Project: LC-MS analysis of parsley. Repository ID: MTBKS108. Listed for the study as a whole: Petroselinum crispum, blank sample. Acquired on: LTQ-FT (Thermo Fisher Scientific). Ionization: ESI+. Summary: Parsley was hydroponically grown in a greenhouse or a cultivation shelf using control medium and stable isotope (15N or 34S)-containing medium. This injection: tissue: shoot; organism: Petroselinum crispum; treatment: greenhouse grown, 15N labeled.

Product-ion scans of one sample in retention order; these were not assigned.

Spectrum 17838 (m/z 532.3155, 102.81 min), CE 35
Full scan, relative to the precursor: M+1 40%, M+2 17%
162.9887 22, 206.9962 100, 207.9308 57, 208.9801 62, 250.9932 30, 252.0779 24, 253.1275 21, 263.0421 15, 264.1054 15, 295.0199 16, 296.0055 14, 424.8591 20, 425.9260 34, 426.9783 24

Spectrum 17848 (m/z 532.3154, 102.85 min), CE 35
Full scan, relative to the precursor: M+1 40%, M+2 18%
158.9869 3, 162.9473 36, 191.1036 4, 207.0036 100, 218.9752 3, 235.0260 3, 251.1010 32, 263.0394 22, 294.9322 20, 335.0280 2, 350.2119 2, 350.8748 7, 424.2092 5, 424.8790 30

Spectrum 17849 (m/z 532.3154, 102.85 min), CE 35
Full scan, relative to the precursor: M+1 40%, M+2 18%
163.0662 31, 190.9514 6, 206.9731 100, 208.0751 19, 250.9977 33, 252.1216 8, 263.0335 22, 264.1069 6, 294.8061 24, 350.8452 7, 382.7882 7, 424.1703 8, 424.9825 36, 425.9625 8

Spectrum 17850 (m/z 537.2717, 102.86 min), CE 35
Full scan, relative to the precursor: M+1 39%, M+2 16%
164.1892 13, 164.9757 12, 198.2316 10, 208.0642 17, 209.0707 100, 209.9880 21, 210.9406 51, 252.9560 27, 264.9462 24, 275.1080 25, 296.8741 24, 299.0549 16, 426.3336 26, 428.8817 38

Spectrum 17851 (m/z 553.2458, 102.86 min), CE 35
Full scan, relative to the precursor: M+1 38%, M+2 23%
165.0097 67, 516.6158 100

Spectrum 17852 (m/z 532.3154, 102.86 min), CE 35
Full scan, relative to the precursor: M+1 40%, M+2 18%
163.0241 26, 164.0089 16, 207.0163 100, 207.9953 64, 209.0874 30, 250.9717 29, 252.0875 27, 253.1156 10, 263.0086 15, 264.0158 16, 294.8530 19, 295.8761 20, 424.7919 23, 425.9231 47

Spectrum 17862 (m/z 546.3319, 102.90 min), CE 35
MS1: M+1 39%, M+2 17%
159.0901 3, 163.0057 33, 177.0553 5, 191.0398 5, 206.9930 100, 219.0188 5, 221.1302 4, 235.0393 3, 251.0262 37, 263.0436 29, 294.7597 8, 296.3509 3, 350.6719 3, 425.1108 6

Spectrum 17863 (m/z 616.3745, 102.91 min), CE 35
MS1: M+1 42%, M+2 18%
207.1449 27, 223.1826 21, 294.7372 35, 297.1625 20, 308.3609 24, 425.0079 19, 436.5187 15, 497.2211 19, 523.3181 15, 557.3980 23, 572.1693 45, 581.5866 32, 597.7216 37, 598.5947 100

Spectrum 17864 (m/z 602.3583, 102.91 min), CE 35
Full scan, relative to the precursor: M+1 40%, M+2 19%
207.0288 15, 265.9219 17, 280.0351 35, 288.1639 63, 309.2651 32, 442.4520 24, 513.3090 17, 528.4345 40, 542.8952 19, 583.1540 89, 584.5198 100

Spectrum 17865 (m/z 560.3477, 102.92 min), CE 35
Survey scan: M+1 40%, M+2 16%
159.0695 3, 162.9883 19, 177.0951 3, 191.0165 8, 207.0947 100, 235.0602 3, 246.8473 2, 249.1868 2, 251.0708 28, 263.0906 25, 294.9406 16, 350.9690 5, 383.0291 2, 424.8576 13

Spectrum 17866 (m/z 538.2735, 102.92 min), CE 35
275.0446 100

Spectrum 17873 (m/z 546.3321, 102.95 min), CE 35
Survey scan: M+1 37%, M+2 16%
159.0594 4, 163.0666 33, 190.9842 7, 207.0322 100, 219.0843 7, 221.0841 7, 234.9776 3, 251.0536 39, 263.0905 31, 294.2271 3, 294.9881 7, 350.9431 4, 424.5068 4, 425.1223 4

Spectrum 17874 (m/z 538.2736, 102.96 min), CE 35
275.1215 100

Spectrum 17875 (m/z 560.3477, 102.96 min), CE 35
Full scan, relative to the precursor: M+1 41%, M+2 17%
158.9958 4, 162.8602 22, 190.9915 6, 207.0819 100, 221.0282 4, 234.8309 2, 251.0529 34, 263.1158 16, 294.9592 9, 335.7283 3, 382.3819 3, 425.0056 10, 542.2664 5

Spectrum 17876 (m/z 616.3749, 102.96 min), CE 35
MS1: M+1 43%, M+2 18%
267.3231 9, 309.2604 9, 484.2115 10, 497.2532 17, 505.5269 8, 516.8268 8, 523.9512 24, 528.2343 16, 530.3875 13, 557.3563 34, 558.6716 12, 566.2686 13, 586.2786 9, 598.4382 100

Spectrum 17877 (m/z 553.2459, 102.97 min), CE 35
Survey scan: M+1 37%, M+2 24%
223.1929 29, 235.2733 29, 301.7972 32, 341.3383 27, 419.0999 51, 420.2404 69, 421.0911 51, 423.8655 100, 439.2334 58, 535.5057 73, 536.2844 29

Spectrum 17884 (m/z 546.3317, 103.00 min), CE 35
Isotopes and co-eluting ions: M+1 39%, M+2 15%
163.0247 29, 177.0921 4, 191.0523 5, 207.0148 100, 219.0374 5, 221.0791 5, 235.0226 3, 250.9855 31, 263.0708 21, 294.9338 8, 296.3580 9, 424.3893 3, 425.0493 4

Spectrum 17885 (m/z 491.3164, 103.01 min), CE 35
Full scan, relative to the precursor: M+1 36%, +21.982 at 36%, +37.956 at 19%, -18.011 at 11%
217.2117 21, 241.1243 26, 252.2700 19, 266.8254 23, 269.3044 51, 276.9112 18, 391.0450 21, 429.4250 17, 431.4095 32, 433.2097 100, 445.5138 31, 455.2733 33, 473.1252 63, 473.7375 22

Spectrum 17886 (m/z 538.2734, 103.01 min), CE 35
275.2087 69, 281.3449 100

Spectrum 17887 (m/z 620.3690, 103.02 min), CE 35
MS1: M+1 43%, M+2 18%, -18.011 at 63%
190.9651 16, 207.0849 23, 218.9488 18, 221.0988 100, 235.0686 18, 238.8554 4, 251.1129 37, 263.0368 26, 264.9759 10, 278.9244 11, 294.8701 8, 309.0306 7, 322.8831 10, 341.2308 9

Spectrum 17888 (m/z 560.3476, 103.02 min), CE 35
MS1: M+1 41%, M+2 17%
207.0617 100, 235.2249 29, 251.1897 73, 257.2749 23, 337.3832 27, 407.2467 29, 424.9871 30, 471.6985 27, 501.7868 87, 515.4587 23, 527.3328 79, 528.4989 75, 541.7593 27, 542.4767 68

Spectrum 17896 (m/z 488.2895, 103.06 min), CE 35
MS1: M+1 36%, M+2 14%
147.0536 7, 163.0181 7, 191.0940 3, 207.0370 13, 251.0328 100, 294.9473 3, 338.8146 13, 380.3437 11, 381.0524 46

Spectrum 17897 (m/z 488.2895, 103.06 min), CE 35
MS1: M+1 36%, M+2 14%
147.0979 12, 148.0894 4, 163.0159 6, 164.0827 6, 190.9859 6, 206.9599 19, 208.0826 13, 251.0617 96, 252.1488 99, 296.0859 4, 339.0803 15, 339.9880 19, 380.8048 32, 381.8597 100

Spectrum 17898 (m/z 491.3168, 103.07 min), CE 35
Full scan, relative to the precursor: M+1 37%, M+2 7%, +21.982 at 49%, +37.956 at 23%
146.8841 20, 148.0440 16, 208.1459 14, 251.0610 43, 252.1427 72, 253.0470 100, 254.0218 75, 296.3691 16, 381.8640 45, 382.8540 41, 383.8377 86, 391.2240 27, 455.4571 14, 473.2807 96

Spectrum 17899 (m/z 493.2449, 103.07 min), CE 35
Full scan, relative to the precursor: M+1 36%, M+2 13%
193.1422 15, 210.1004 22, 252.2240 53, 253.1514 100, 254.0699 28, 255.1983 43, 270.2932 25, 342.1844 14, 382.9278 62, 384.0555 31, 384.9374 19, 392.3400 16, 474.1283 71, 475.2126 50

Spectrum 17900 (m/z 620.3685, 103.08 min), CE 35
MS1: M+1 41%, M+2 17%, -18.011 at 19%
191.0536 22, 206.9912 24, 219.0623 19, 221.0761 100, 234.9159 18, 250.9752 40, 263.0532 25, 265.0397 10, 279.0367 13, 294.9666 8, 307.1039 6, 309.1048 10, 323.1218 6, 341.0549 10

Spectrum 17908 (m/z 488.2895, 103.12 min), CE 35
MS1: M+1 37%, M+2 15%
147.0714 8, 163.0421 7, 190.9581 4, 207.1153 14, 251.0653 100, 294.9885 4, 338.3475 3, 339.0147 15, 380.1983 12, 380.9320 51

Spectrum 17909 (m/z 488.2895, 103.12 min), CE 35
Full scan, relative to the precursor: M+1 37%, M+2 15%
146.9605 12, 163.0122 9, 164.0896 5, 190.8254 5, 206.9920 16, 208.0672 13, 250.9972 95, 252.1126 100, 296.0847 4, 338.8715 12, 339.9485 19, 380.2896 9, 381.1592 47, 381.9270 70

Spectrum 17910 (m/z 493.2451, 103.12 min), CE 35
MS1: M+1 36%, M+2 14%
191.1507 12, 208.0489 18, 231.1933 21, 251.1382 8, 252.8249 100, 254.1952 23, 296.3644 9, 297.2098 10, 341.2766 10, 382.9711 38, 383.9608 32, 384.9600 43, 415.4413 10, 476.4005 12

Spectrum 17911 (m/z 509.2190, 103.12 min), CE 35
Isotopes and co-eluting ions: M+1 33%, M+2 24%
242.1596 48, 268.2584 14, 327.0032 29, 336.1732 31, 358.2173 57, 365.2322 31, 388.6738 36, 419.9045 45, 421.3879 29, 444.5250 28, 449.4352 77, 463.2867 19, 490.7090 24, 491.4902 100

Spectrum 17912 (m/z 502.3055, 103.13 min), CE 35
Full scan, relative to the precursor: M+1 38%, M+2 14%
147.0266 7, 163.0701 20, 190.9371 4, 207.0757 24, 218.9501 3, 221.1919 2, 251.0227 100, 291.0641 2, 294.9036 5, 339.0596 4, 380.9489 19

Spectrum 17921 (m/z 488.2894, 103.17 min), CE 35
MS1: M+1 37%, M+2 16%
146.9614 7, 163.0659 6, 190.8221 4, 206.9811 15, 251.0089 100, 295.0754 3, 338.8691 17, 380.1998 10, 380.9116 52

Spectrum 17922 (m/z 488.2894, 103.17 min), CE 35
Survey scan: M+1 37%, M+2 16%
147.0134 12, 163.0732 8, 164.1211 7, 191.0270 5, 206.9713 20, 208.1465 13, 251.0701 100, 252.0401 100, 295.9782 4, 338.9100 14, 339.9211 18, 380.1455 5, 380.9324 37, 381.8820 92

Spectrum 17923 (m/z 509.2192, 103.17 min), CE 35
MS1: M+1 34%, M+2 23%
237.1573 27, 249.2561 39, 271.1790 35, 305.2991 62, 360.9935 14, 421.1505 31, 447.4861 31, 451.3240 100, 455.3618 43, 477.2222 24

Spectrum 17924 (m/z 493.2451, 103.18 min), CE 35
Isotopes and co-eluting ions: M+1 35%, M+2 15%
191.0123 9, 192.9147 14, 209.1260 22, 211.0184 13, 251.7979 14, 252.9370 100, 254.0599 64, 255.1160 45, 256.1071 12, 342.1029 30, 383.1187 26, 383.8575 46, 385.0071 47, 386.1079 11

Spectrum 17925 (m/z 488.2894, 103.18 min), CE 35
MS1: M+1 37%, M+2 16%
146.9139 15, 190.8303 6, 206.9190 13, 208.0512 8, 209.0012 17, 251.0439 73, 252.2594 67, 253.1337 100, 338.8712 7, 339.8922 12, 340.9126 21, 380.8390 32, 382.0797 34, 383.0134 78

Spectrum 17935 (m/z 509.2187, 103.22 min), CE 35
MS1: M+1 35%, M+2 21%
153.0167 15, 227.0162 45, 358.3550 31, 408.0786 15, 420.8672 15, 435.2180 100, 449.2282 61, 451.4122 83, 463.6998 28, 491.4272 68, 492.3210 10, 493.5049 18

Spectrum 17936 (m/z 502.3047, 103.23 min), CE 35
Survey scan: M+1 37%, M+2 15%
147.0240 6, 163.0690 21, 206.9792 20, 219.0435 3, 251.0928 100, 295.0368 5, 338.8739 6, 380.2979 2, 381.0217 14

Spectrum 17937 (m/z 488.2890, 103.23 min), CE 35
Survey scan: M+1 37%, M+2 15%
146.9741 14, 165.0564 7, 190.8746 6, 207.0192 10, 208.0610 6, 209.0181 16, 250.9959 61, 252.1469 52, 253.1311 100, 339.2647 6, 340.2241 8, 341.0732 15, 380.9300 35, 382.7612 98

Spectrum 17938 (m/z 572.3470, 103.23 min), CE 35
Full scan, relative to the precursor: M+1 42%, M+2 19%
306.2859 73, 311.2587 61, 361.7408 66, 382.3718 37, 486.1641 64, 496.3494 47, 498.3525 38, 504.4756 96, 508.6171 80, 528.2215 58, 540.1065 48, 553.6041 37, 554.2721 100, 555.2431 41

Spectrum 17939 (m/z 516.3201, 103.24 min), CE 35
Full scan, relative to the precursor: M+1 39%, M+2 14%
146.9548 3, 163.1240 15, 207.0267 23, 219.0419 5, 251.1482 100, 294.9476 6, 338.2661 2, 338.9391 9, 379.4108 6, 380.4657 9, 381.0861 25, 498.3102 2

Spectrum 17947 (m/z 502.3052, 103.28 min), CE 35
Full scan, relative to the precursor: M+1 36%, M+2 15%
147.0391 6, 162.9613 20, 191.0635 2, 206.9950 20, 218.9194 3, 221.1229 2, 251.1318 100, 294.9044 4, 339.0106 5, 380.9321 16

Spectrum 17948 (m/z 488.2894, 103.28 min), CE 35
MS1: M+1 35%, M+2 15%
146.9805 14, 165.0518 10, 190.8343 8, 207.0408 12, 208.0823 8, 209.0816 18, 251.0459 75, 252.2740 68, 253.0360 100, 340.0369 13, 340.9767 16, 380.9564 32, 382.0870 42, 382.9883 76

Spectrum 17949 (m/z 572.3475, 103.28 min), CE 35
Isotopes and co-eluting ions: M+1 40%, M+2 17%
256.2970 12, 322.3185 13, 353.1655 14, 403.1121 14, 412.3907 12, 425.3458 17, 466.8098 12, 474.7147 15, 485.7033 13, 511.4885 37, 526.9627 13, 541.5410 12, 554.3433 100, 554.9678 14

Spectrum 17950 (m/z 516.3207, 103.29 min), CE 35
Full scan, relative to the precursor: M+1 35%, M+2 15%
163.0165 15, 190.9916 4, 207.0818 18, 218.9656 2, 251.0488 100, 294.8577 3, 338.8423 7, 379.2751 26, 381.3048 11, 457.3240 3, 498.3597 2

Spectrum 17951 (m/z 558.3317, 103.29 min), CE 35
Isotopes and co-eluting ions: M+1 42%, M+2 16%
294.7413 33, 369.1604 39, 380.3441 26, 459.2692 28, 498.6639 26, 501.6091 47, 508.4546 40, 509.5300 26, 514.5357 32, 523.4788 27, 527.4542 28, 539.5540 100, 540.4462 72, 541.4215 34

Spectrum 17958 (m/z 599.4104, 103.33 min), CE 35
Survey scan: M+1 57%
181.0103 14, 207.2061 14, 221.1337 77, 223.1502 17, 299.2312 19, 365.3157 17, 387.3863 22, 391.2932 35, 413.3624 16, 419.3113 41, 431.4120 28, 507.3815 33, 543.2993 23, 581.3864 100

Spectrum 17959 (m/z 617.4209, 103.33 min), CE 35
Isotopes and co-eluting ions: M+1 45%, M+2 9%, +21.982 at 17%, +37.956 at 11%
192.0730 10, 365.2509 12, 374.4002 16, 431.3501 19, 491.1827 12, 517.5740 22, 525.3488 21, 529.6701 13, 543.2435 15, 545.2955 9, 557.4922 16, 558.7493 15, 559.4415 81, 599.4714 100

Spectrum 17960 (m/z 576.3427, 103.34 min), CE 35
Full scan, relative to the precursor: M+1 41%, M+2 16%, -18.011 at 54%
163.1146 11, 191.0489 15, 207.0720 51, 219.0004 21, 221.0762 100, 235.0871 7, 251.0744 67, 263.0728 29, 264.9394 8, 278.8646 9, 295.0792 8, 297.1144 9, 307.0137 7, 468.7629 6

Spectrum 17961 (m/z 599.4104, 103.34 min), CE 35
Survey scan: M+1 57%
206.9138 12, 208.0150 11, 221.0742 20, 222.1278 10, 251.2249 10, 391.3882 12, 392.3564 30, 419.3724 22, 420.5116 27, 432.4086 13, 542.5009 14, 544.4453 36, 564.5245 11, 582.4484 100

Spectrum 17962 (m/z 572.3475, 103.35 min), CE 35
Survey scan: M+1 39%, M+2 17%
283.1676 14, 340.1740 11, 400.1098 11, 456.4540 12, 467.0009 30, 467.6686 11, 505.1185 14, 506.9445 11, 512.9281 25, 513.6542 13, 514.5681 22, 553.4429 43, 554.4268 100, 555.4059 16

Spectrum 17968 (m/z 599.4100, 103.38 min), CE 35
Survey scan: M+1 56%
209.1018 16, 221.1226 83, 223.1918 15, 275.1431 16, 299.2012 23, 365.2999 16, 387.3525 24, 391.3022 38, 413.2907 18, 419.3806 41, 431.3901 32, 507.3039 38, 543.3166 31, 581.3939 100

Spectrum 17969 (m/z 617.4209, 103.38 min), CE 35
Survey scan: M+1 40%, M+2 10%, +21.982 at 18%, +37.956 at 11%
214.8555 5, 286.3500 5, 309.0868 8, 421.1957 5, 446.6699 9, 517.2283 10, 523.5114 5, 525.7861 10, 543.3804 6, 555.4338 6, 559.5139 70, 573.3001 6, 587.6420 7, 599.5354 100

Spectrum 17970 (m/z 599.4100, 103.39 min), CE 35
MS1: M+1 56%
221.1507 38, 222.2064 14, 391.3788 10, 392.4070 17, 414.3865 12, 419.3483 13, 420.3695 27, 432.4030 14, 508.4225 18, 542.5058 10, 543.9053 13, 544.5430 24, 564.3370 11, 582.4760 100

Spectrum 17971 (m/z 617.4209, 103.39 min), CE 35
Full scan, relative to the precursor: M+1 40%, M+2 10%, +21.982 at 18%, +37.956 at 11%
207.9671 26, 329.2493 17, 350.1236 28, 365.3251 15, 443.2710 27, 518.1955 15, 531.3652 15, 559.2997 58, 560.1490 25, 574.2720 18, 582.5109 40, 586.6413 20, 600.3084 100, 601.0504 54

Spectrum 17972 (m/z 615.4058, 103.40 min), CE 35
221.2385 8, 251.3161 9, 299.3628 7, 325.2639 8, 377.3820 10, 389.2457 13, 407.2894 8, 417.2045 7, 523.3497 40, 553.4099 11, 556.9111 8, 557.6003 45, 579.4338 8, 597.4373 100

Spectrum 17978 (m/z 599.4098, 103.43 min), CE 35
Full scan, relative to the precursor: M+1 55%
207.1249 12, 209.0706 11, 221.1661 75, 223.2323 13, 251.1927 14, 299.3031 16, 365.3412 16, 387.2681 19, 391.3463 33, 419.4614 30, 431.4174 29, 507.3890 58, 543.3194 20, 581.3888 100

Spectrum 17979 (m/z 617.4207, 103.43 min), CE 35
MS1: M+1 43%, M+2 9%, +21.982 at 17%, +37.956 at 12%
175.1543 8, 224.9050 12, 251.0437 8, 265.2835 11, 279.2479 15, 445.4467 16, 477.2197 8, 504.3730 16, 529.5319 12, 559.7048 63, 571.4364 11, 598.9439 25, 599.6185 100, 600.7523 22

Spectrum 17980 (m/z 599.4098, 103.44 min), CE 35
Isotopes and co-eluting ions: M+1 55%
221.1330 39, 222.1893 20, 366.3306 13, 391.3770 12, 392.3431 23, 419.3780 13, 420.4161 31, 432.2613 16, 507.5468 13, 508.4196 38, 542.4493 13, 543.6890 12, 544.3823 18, 582.4669 100

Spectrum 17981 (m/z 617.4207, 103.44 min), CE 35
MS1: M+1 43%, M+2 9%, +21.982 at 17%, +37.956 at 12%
305.0638 41, 320.2568 24, 355.2250 13, 415.9124 36, 419.4709 52, 420.2659 24, 472.2757 40, 544.1494 35, 560.0021 20, 560.6553 14, 580.2722 66, 582.5023 13, 600.3987 100, 601.0129 30

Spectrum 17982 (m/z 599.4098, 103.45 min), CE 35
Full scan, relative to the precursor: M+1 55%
208.9051 14, 221.0403 25, 222.1581 32, 223.1655 16, 301.3598 17, 393.4424 13, 420.4009 23, 421.3745 18, 433.4808 17, 508.2719 17, 509.3794 49, 545.3696 15, 565.4230 15, 583.3829 100

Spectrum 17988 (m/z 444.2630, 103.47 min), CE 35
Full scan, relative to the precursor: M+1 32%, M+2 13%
147.0187 8, 295.0015 23, 337.0956 100

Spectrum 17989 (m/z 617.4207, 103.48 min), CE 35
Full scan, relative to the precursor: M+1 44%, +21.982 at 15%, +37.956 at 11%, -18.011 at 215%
286.3471 8, 288.1450 8, 360.8173 9, 392.4593 11, 432.4317 12, 436.4971 8, 499.4260 9, 524.2948 9, 525.5729 19, 559.6148 11, 560.4737 38, 582.5634 24, 600.5886 100, 601.4305 20

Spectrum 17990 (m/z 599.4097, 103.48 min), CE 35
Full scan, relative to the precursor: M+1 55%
221.1522 19, 222.1443 20, 223.1411 9, 300.2761 10, 353.1877 7, 393.3862 11, 420.4014 10, 421.3672 11, 508.4037 21, 509.3901 42, 521.3842 9, 545.4208 12, 565.3854 17, 583.4302 100

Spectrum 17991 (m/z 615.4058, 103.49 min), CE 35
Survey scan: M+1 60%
221.0726 16, 247.2112 7, 286.2812 5, 287.3002 6, 377.3998 6, 387.2909 7, 389.4023 9, 505.3499 10, 509.3621 7, 523.3514 95, 541.3820 6, 557.4843 17, 579.4677 12, 597.3751 100

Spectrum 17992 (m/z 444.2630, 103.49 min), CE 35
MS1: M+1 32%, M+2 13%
147.0570 8, 148.1111 3, 295.0265 17, 296.0658 22, 336.3437 9, 337.1681 75, 338.0384 100

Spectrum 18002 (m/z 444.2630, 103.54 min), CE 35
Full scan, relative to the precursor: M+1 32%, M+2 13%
147.0106 8, 294.9073 21, 336.2608 15, 336.9944 100

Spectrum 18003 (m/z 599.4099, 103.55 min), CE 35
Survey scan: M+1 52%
221.0944 18, 222.1347 12, 223.1006 9, 366.4303 10, 379.3748 16, 393.4138 8, 421.3760 12, 507.3700 8, 508.4540 40, 509.3883 87, 521.3925 11, 545.4818 8, 565.4714 12, 583.4826 100

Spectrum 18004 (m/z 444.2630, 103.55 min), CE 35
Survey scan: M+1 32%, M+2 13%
146.9659 9, 294.9426 16, 296.0824 20, 336.3408 12, 337.0136 56, 337.9127 100

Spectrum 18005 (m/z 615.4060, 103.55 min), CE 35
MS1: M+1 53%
221.2064 11, 225.1983 9, 247.2903 7, 286.2197 28, 287.2961 8, 359.0571 7, 377.2433 10, 393.2513 8, 505.3429 6, 523.3653 87, 541.3909 7, 557.4151 18, 579.4071 11, 597.4658 100

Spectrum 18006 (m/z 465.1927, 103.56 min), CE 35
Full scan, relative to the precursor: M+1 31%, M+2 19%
194.0153 19, 213.1856 22, 231.0522 25, 237.1666 35, 295.0920 16, 305.2649 20, 331.0934 35, 373.2171 22, 377.4025 79, 383.2329 20, 407.2698 26, 418.0041 15, 421.0338 38, 447.2849 100

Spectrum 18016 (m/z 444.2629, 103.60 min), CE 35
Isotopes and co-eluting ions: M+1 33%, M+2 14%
147.0864 7, 295.0956 18, 336.2922 17, 337.0287 100

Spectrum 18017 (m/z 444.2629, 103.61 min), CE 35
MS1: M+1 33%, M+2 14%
146.9930 8, 295.0439 11, 296.0254 17, 336.9393 54, 338.0264 100

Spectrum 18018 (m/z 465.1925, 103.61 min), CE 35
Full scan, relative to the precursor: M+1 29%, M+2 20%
183.2127 16, 234.1028 27, 242.2080 14, 269.2408 16, 270.2641 30, 279.1622 14, 307.2434 17, 331.1121 14, 362.8055 33, 405.3973 100, 407.1680 49, 423.1447 14, 446.1901 25, 447.3748 92

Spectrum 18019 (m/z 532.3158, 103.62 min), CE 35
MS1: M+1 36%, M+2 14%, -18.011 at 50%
163.0750 48, 177.0329 4, 191.0017 7, 207.1117 100, 221.0464 81, 251.0368 43, 253.2075 6, 263.0655 24, 264.9388 5, 294.8429 23, 307.1310 4, 350.8494 8, 382.8364 7, 424.9195 10

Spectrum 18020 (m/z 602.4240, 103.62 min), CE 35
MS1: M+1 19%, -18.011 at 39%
221.1819 8, 222.2650 11, 364.3224 6, 377.4246 9, 417.4571 8, 418.8023 6, 422.3902 7, 443.4129 9, 508.4382 10, 509.4335 45, 510.4861 77, 566.5356 20, 582.2990 7, 584.4730 100

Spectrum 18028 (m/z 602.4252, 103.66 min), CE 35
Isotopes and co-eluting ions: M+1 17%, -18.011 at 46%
221.0331 7, 221.9866 8, 223.1067 6, 262.9048 5, 286.9011 5, 393.1892 6, 394.2390 4, 508.7721 13, 509.3957 25, 510.4650 59, 544.4759 7, 548.4722 5, 566.3672 19, 584.3965 100

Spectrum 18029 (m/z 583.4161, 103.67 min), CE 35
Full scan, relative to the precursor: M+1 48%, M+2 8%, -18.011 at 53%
221.1091 12, 247.3028 5, 249.1212 5, 277.1755 6, 279.3441 5, 375.3859 11, 377.4068 5, 403.4129 5, 490.8206 9, 491.4827 15, 509.3220 9, 527.5045 5, 547.3835 6, 565.3594 100

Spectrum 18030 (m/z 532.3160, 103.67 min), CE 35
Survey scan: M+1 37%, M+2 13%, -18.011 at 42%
162.9787 41, 191.0140 6, 207.0074 100, 219.0156 4, 221.0315 75, 235.0268 3, 251.0624 39, 253.2063 4, 263.0946 24, 294.8256 24, 306.9753 4, 350.8683 8, 383.0062 4, 425.0079 12

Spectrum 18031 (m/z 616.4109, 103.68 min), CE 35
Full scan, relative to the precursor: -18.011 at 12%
207.1736 6, 221.0871 18, 222.1343 7, 286.1828 23, 287.2941 18, 299.1980 8, 377.3661 7, 378.3049 10, 390.2290 7, 506.4715 8, 523.3935 24, 524.4247 100, 580.5099 9, 598.3266 71

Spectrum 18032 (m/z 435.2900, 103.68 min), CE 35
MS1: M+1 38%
136.8638 12, 197.2340 12, 203.1656 12, 259.2429 16, 273.3040 17, 313.1461 21, 359.3359 26, 364.4066 23, 376.2545 13, 377.2138 25, 391.3926 19, 393.1382 39, 417.4124 100, 419.3343 18

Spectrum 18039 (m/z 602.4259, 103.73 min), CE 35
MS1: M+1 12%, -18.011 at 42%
221.1608 8, 222.1042 11, 352.3541 10, 353.1948 10, 367.3611 6, 379.9515 9, 393.4335 9, 508.5083 17, 509.3554 47, 510.3622 89, 522.3975 11, 544.5844 8, 566.3229 18, 584.4724 100

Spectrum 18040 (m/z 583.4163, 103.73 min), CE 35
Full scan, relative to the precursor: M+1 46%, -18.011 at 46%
221.0981 14, 247.1858 8, 261.0377 7, 277.2567 11, 375.3649 13, 379.3412 7, 385.3649 9, 403.3702 12, 463.3454 7, 491.4385 24, 527.4208 8, 547.4230 10, 564.6727 16, 565.4950 100

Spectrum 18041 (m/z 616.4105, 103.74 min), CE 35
221.2274 14, 222.1430 10, 286.2230 18, 287.3029 23, 312.3518 9, 378.2270 13, 390.3892 12, 442.4112 7, 523.2176 18, 524.3820 100, 558.5881 8, 562.3498 10, 580.4959 16, 598.4373 69

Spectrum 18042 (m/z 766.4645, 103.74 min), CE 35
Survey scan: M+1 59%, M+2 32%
221.0859 27, 233.0624 67, 235.0796 36, 264.9544 26, 277.0592 100, 292.9396 37, 308.9838 22, 310.1554 18, 321.0094 37, 407.0825 66, 450.2917 42, 451.0911 87, 494.8744 50, 558.0457 25

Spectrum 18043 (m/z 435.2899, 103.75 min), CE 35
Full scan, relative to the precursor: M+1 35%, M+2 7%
138.9935 48, 184.2387 26, 205.0506 34, 209.0922 45, 322.2494 27, 347.4310 26, 351.1155 42, 375.1757 37, 377.2600 70, 379.8200 38, 389.9817 23, 392.1466 53, 417.4137 100, 418.2359 24

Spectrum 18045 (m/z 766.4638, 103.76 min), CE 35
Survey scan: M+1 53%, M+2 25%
220.9923 27, 233.1023 49, 234.9642 30, 264.8248 18, 276.9868 67, 278.9180 20, 292.9328 31, 310.2663 21, 321.0939 17, 364.9551 16, 406.8551 66, 450.9488 100, 494.7785 40, 558.0247 23

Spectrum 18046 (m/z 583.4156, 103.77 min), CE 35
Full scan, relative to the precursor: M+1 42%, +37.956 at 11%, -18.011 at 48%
221.0300 16, 277.1716 8, 283.3554 7, 301.2480 9, 375.2205 12, 379.3471 7, 403.4451 12, 491.5510 25, 509.3619 11, 523.4037 8, 525.4155 7, 527.3124 11, 547.4080 10, 565.3951 100

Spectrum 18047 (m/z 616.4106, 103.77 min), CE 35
203.0642 11, 220.9994 13, 239.2824 10, 286.2644 22, 353.2202 10, 401.7871 11, 504.7122 12, 506.5634 9, 524.3047 100, 558.4445 13, 572.5219 13, 597.8003 27, 598.5745 88, 599.4644 9

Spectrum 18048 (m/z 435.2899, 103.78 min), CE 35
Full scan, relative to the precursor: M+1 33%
209.0075 24, 243.1385 19, 277.1351 47, 333.3368 20, 347.4218 39, 355.1497 19, 366.2154 31, 375.4649 22, 377.3175 96, 384.3437 18, 392.3065 26, 399.4176 41, 405.0569 24, 417.3690 100

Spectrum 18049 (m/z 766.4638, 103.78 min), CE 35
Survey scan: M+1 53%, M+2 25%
233.0220 49, 234.9957 28, 265.0069 21, 277.0306 95, 278.0218 23, 292.9218 58, 310.2509 23, 320.9280 25, 406.9212 78, 407.8979 28, 450.8309 100, 452.0464 24, 494.8005 38, 558.1360 28
